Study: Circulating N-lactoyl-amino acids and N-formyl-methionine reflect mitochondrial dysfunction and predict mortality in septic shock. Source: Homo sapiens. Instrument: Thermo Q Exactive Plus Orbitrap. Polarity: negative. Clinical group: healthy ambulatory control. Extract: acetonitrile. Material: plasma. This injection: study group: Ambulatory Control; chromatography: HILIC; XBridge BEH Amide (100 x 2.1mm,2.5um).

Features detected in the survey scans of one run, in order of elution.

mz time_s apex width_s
257.734 138 8.4e4 5
91.056 138 7.8e4 16
259.732 138 7.2e4 6
135.895 138 7.1e4 6
204.818 138 4.2e4 6
187.028 138 3.9e4 8
112.999 138 3.8e4 52
111.045 138 3.5e4 21
151.007 138 2.7e4 13
580.326 140 1.6e5 15
557.355 140 1.1e5 24
145.087 140 1.0e5 37
105.038 140 9.1e4 18
596.358 140 7.4e4 14
554.392 140 7.1e4 24
123.056 140 4.8e4 54
139.051 140 3.5e4 61
195.139 140 3.5e4 22
564.331 140 3.5e4 28
150.056 140 3.2e4 45
374.255 140 3.2e4 22
106.047 140 3.1e4 13
167.083 141 1.2e5 12
178.815 141 9.5e4 10
223.134 141 8.9e4 12
554.382 141 7.2e4 20
176.817 141 6.7e4 8
197.082 141 6.2e4 12
180.813 141 4.3e4 10
167.046 141 4.1e4 15
183.027 141 4.0e4 13
228.161 141 4.0e4 12
152.012 141 3.8e4 12
602.383 141 2.9e4 8
636.350 142 6.7e4 16
199.109 142 5.6e4 8
239.079 142 4.2e4 10
239.129 142 3.1e4 21
143.046 142 2.8e4 13
556.326 143 6.9e5 16
476.278 143 5.6e5 21
452.279 143 5.5e5 21
480.309 143 5.4e5 24
500.279 143 5.0e5 16
524.278 143 4.9e5 18
130.066 143 4.6e5 16
540.331 143 2.5e5 24
530.302 143 1.8e5 12
194.046 143 1.5e5 19
409.236 143 1.3e5 13
498.263 143 8.3e4 20
119.050 143 4.8e4 21
656.273 143 4.2e4 42
435.252 143 3.8e4 13
175.098 143 3.6e4 27
313.079 143 3.1e4 51
638.329 143 2.7e4 7
213.113 143 2.7e4 12
103.957 143 2.6e4 15
174.056 144 7.1e5 16
204.067 144 6.6e5 24
478.295 144 2.5e5 17
113.024 144 2.0e5 9
535.316 144 4.0e4 19
491.240 144 3.9e4 12
277.156 144 3.8e4 21
181.054 144 3.8e4 9
576.331 144 3.7e4 28
275.055 144 3.5e4 10
171.139 146 2.3e5 30
540.366 146 8.0e4 23
526.315 146 7.9e4 23
181.051 146 7.7e4 17
207.088 146 5.6e4 16
248.939 146 5.5e4 17
192.103 146 4.7e4 65
431.218 146 4.3e4 12
135.097 146 3.5e4 15
578.309 146 3.1e4 8
289.106 146 2.7e4 12
71.014 147 1.5e5 30
125.900 147 6.0e4 23
267.109 147 4.9e4 15
146.966 147 4.5e4 6
598.337 147 4.4e4 5
160.868 147 3.3e4 13
260.064 147 2.9e4 6
179.056 148 8.7e4 13
158.871 148 5.0e4 14
83.014 148 3.7e4 20
101.981 148 2.8e4 9
243.064 149 2.8e4 9
172.958 151 7.5e5 5
96.970 151 2.9e5 19
158.993 151 7.4e4 19
153.019 151 3.5e4 20
145.051 152 2.9e5 9
71.014 152 1.5e5 8
169.123 152 1.3e5 24
166.051 152 1.0e5 15
236.093 152 8.7e4 23
258.044 152 7.4e4 10
161.969 152 6.9e4 16
273.044 152 5.9e4 8
175.985 152 4.2e4 19
187.024 152 3.8e4 6
157.066 152 3.4e4 10
198.992 152 3.3e4 12
130.999 152 3.3e4 15
263.044 152 3.2e4 6
143.916 152 3.0e4 20
155.083 152 2.8e4 15
297.171 152 2.7e4 17
283.119 152 2.7e4 16
130.059 152 2.7e4 17
163.018 153 1.6e5 14
195.066 153 1.3e5 9
255.631 153 1.3e5 32
202.054 153 1.2e5 12
199.098 153 1.1e5 13
85.066 153 9.1e4 15
196.062 153 8.9e4 15
157.051 153 8.9e4 14
203.129 153 8.2e4 23
136.007 153 7.2e4 13
201.056 153 7.0e4 19
161.082 153 6.6e4 17
128.072 153 6.4e4 19
213.086 153 6.1e4 6
159.010 153 4.9e4 13
207.103 153 4.7e4 18
97.030 153 4.7e4 22
187.061 153 4.5e4 25
164.002 153 4.3e4 15
192.958 153 4.1e4 8
196.025 153 3.8e4 9
201.113 153 3.8e4 15
135.030 153 3.7e4 23
193.051 153 3.4e4 12
156.998 153 3.4e4 82
135.012 153 3.4e4 8
474.261 153 3.3e4 9
295.112 153 3.1e4 16
227.093 153 3.0e4 15
136.863 153 2.9e4 28
258.987 153 2.9e4 6
242.104 153 2.8e4 23
294.179 153 2.8e4 49
137.987 153 2.7e4 30
76.970 155 4.4e5 10
139.007 155 4.1e5 13
143.035 155 4.1e5 12
165.056 155 4.0e5 10
161.046 155 3.8e5 15
176.984 155 3.5e5 10
99.007 155 3.4e5 13
196.994 155 3.3e5 9
209.046 155 3.3e5 12
117.929 155 2.7e5 18
154.947 155 2.5e5 9
181.010 155 2.3e5 12
173.957 155 1.9e5 9
134.973 155 1.7e5 10
95.980 155 1.6e5 12
192.067 155 1.6e5 13
172.098 155 1.4e5 12
232.979 155 1.3e5 9
265.108 155 1.3e5 12
96.978 155 1.2e5 9
174.955 155 1.2e5 9
164.978 155 1.1e5 14
220.945 155 1.1e5 10
254.961 155 1.1e5 8
100.986 155 1.1e5 23
88.004 155 1.0e5 12
159.066 155 1.0e5 14
270.943 155 1.0e5 15
206.082 155 1.0e5 13
198.966 155 9.9e4 10
156.955 155 9.8e4 8
182.989 155 9.0e4 12
102.020 155 8.8e4 14
141.056 155 8.3e4 13
106.059 155 7.7e4 17
230.103 155 7.6e4 17
285.207 155 6.9e4 13
232.925 155 6.8e4 9
223.020 155 6.1e4 10
199.007 155 6.0e4 15
251.093 155 5.3e4 15
120.017 155 5.3e4 12
286.917 155 5.1e4 12
262.955 155 4.8e4 10
184.000 155 4.7e4 8
473.145 155 4.5e4 14
144.067 155 4.2e4 22
194.940 155 3.7e4 8
197.994 155 3.7e4 8
276.943 155 3.6e4 5
220.887 155 3.4e4 42
185.082 155 3.2e4 18
328.985 155 3.2e4 30
156.005 155 3.1e4 26
157.989 155 3.1e4 8
81.991 155 3.1e4 8
112.015 155 3.1e4 32
241.120 155 3.1e4 13
302.948 155 3.0e4 13
227.129 155 2.8e4 20
448.307 156 5.4e5 17
170.082 156 3.3e5 12
204.971 156 2.8e5 12
147.030 156 2.4e5 17
253.108 156 1.6e5 14
246.981 156 1.6e5 12
188.939 156 1.5e5 14
204.913 156 9.9e4 17
115.944 156 9.4e4 10
263.150 156 8.6e4 9
228.932 156 8.3e4 10
166.984 156 8.2e4 13
179.071 156 8.1e4 10
288.620 156 8.0e4 9
265.144 156 8.0e4 13
182.032 156 7.8e4 20
116.063 156 7.8e4 15
164.035 156 7.3e4 15
114.056 156 7.2e4 11
446.291 156 7.2e4 14
162.960 156 7.1e4 15
286.974 156 6.5e4 15
171.066 156 6.5e4 20
195.115 156 6.4e4 12
169.087 156 6.3e4 15
99.926 156 5.4e4 19
389.091 156 5.1e4 10
187.098 156 4.8e4 12
244.906 156 4.7e4 9
180.952 156 4.5e4 13
154.051 156 4.3e4 15
310.935 156 3.8e4 15
514.284 156 3.7e4 23
201.077 156 3.6e4 13
122.036 156 3.3e4 28
270.935 156 3.2e4 6
229.966 156 2.8e4 9
227.005 156 2.8e4 19
100.988 157 2.4e5 14
170.997 157 1.9e5 14
194.906 157 1.4e5 36
158.950 157 1.2e5 10
202.109 157 9.2e4 15
189.113 157 7.9e4 14
230.049 157 7.7e4 11
180.034 157 6.9e4 15
200.986 157 6.9e4 12
391.104 157 5.7e4 12
122.968 157 5.6e4 18
197.093 157 5.6e4 29
239.105 157 3.4e4 5
130.957 157 3.2e4 14
185.007 157 2.9e4 15
203.093 157 2.7e4 10
149.028 158 3.3e5 11
161.056 158 1.6e5 11
114.934 158 1.1e5 19
158.046 158 9.7e4 17
537.251 158 7.2e4 34
214.145 158 6.4e4 15
173.046 158 6.3e4 19
173.082 158 6.3e4 11
112.004 158 5.8e4 11
281.051 158 5.5e4 10
105.019 158 5.1e4 17
287.072 158 4.7e4 10
165.092 158 4.6e4 23
283.192 158 3.7e4 18
352.946 158 3.1e4 10
276.969 158 2.8e4 6
197.068 160 7.2e5 11
113.024 160 5.0e5 22
118.041 160 4.2e5 19
137.036 160 3.2e5 11
131.035 160 2.8e5 20
84.009 160 2.1e5 50
136.052 160 2.0e5 20
190.994 160 1.7e5 27
208.935 160 1.4e5 17
183.061 160 1.0e5 24
154.062 160 1.0e5 18
89.043 160 9.0e4 18
142.996 160 7.5e4 19
210.932 160 7.5e4 17
216.034 160 6.1e4 10
192.973 160 4.6e4 17
245.093 160 4.3e4 15
217.965 160 4.1e4 8
274.976 160 3.9e4 11
214.955 160 3.9e4 19
237.062 160 3.8e4 24
126.020 160 3.6e4 29
243.082 160 3.3e4 13
143.024 160 3.2e4 11
425.231 160 3.1e4 25
491.323 160 2.7e4 19
213.017 161 6.7e5 14
219.038 161 6.1e5 13
221.035 161 2.0e5 13
194.004 161 1.3e5 15
98.967 161 1.1e5 19
149.045 161 8.9e4 19
74.024 161 8.4e4 18
148.983 161 8.4e4 24
151.993 161 6.3e4 25
121.033 161 3.8e4 32
122.025 161 3.8e4 13
268.067 161 3.7e4 19
290.971 161 3.5e4 14
216.124 161 3.3e4 17
184.986 161 3.3e4 18
204.979 161 3.1e4 23
209.978 161 3.0e4 11
197.032 162 1.7e5 15
271.077 162 4.4e4 16
210.044 162 3.1e4 19
221.999 164 1.6e5 19
87.012 164 1.2e5 11
117.051 164 7.5e4 11
140.047 164 6.8e4 11
142.051 164 4.5e4 39
180.926 164 4.3e4 11
90.028 164 4.2e4 27
209.068 164 4.2e4 13
117.050 164 2.9e4 10
89.035 164 2.9e4 18
127.001 165 2.3e5 32
570.342 165 1.2e5 29
86.981 165 6.8e4 15
90.023 165 6.4e4 20
225.009 165 6.3e4 18
89.990 165 6.3e4 15
165.078 165 4.6e4 13
310.015 165 4.0e4 15
99.957 165 3.2e4 6
208.062 165 3.2e4 30
117.013 165 3.2e4 19
219.001 165 3.2e4 13
210.072 165 2.9e4 9
227.087 166 2.7e5 14
125.036 166 2.4e5 10
203.027 166 2.3e5 18
218.989 166 9.9e4 20
317.099 166 7.0e4 10
269.151 166 6.1e4 24
228.028 166 4.9e4 23
151.997 166 4.8e4 23
222.937 166 4.5e4 13
265.057 166 4.1e4 20
156.965 166 4.0e4 5
122.024 166 3.7e4 11
237.973 166 3.7e4 19
234.048 166 3.7e4 25
289.221 166 3.3e4 16
274.087 166 3.3e4 18
170.991 166 2.7e4 21
293.055 167 7.5e5 11
257.078 167 5.1e5 11
197.007 167 3.9e5 19
167.066 167 2.3e5 13
175.025 167 1.7e5 23
86.970 167 1.4e5 23
203.042 167 1.3e5 9
125.900 167 6.3e4 32
205.039 167 5.7e4 9
101.981 167 4.8e4 9
345.094 167 4.3e4 10
181.087 167 4.3e4 37
211.056 167 4.0e4 8
199.038 167 3.6e4 10
245.231 167 3.1e4 18
149.974 167 2.9e4 14
171.986 167 2.7e4 14
143.108 169 7.6e5 20
200.017 169 6.1e5 18
169.012 169 3.2e5 24
320.074 169 2.4e5 10
130.011 169 1.4e5 25
144.967 169 1.0e5 19
87.036 169 8.9e4 11
90.048 169 7.8e4 18
147.977 169 6.7e4 19
99.045 169 6.0e4 33
145.025 169 5.6e4 21
199.059 169 5.0e4 19
212.981 169 4.9e4 16
117.098 169 4.4e4 19
121.944 169 4.1e4 13
348.104 169 2.9e4 10
255.082 169 2.9e4 6
87.045 170 3.8e5 33
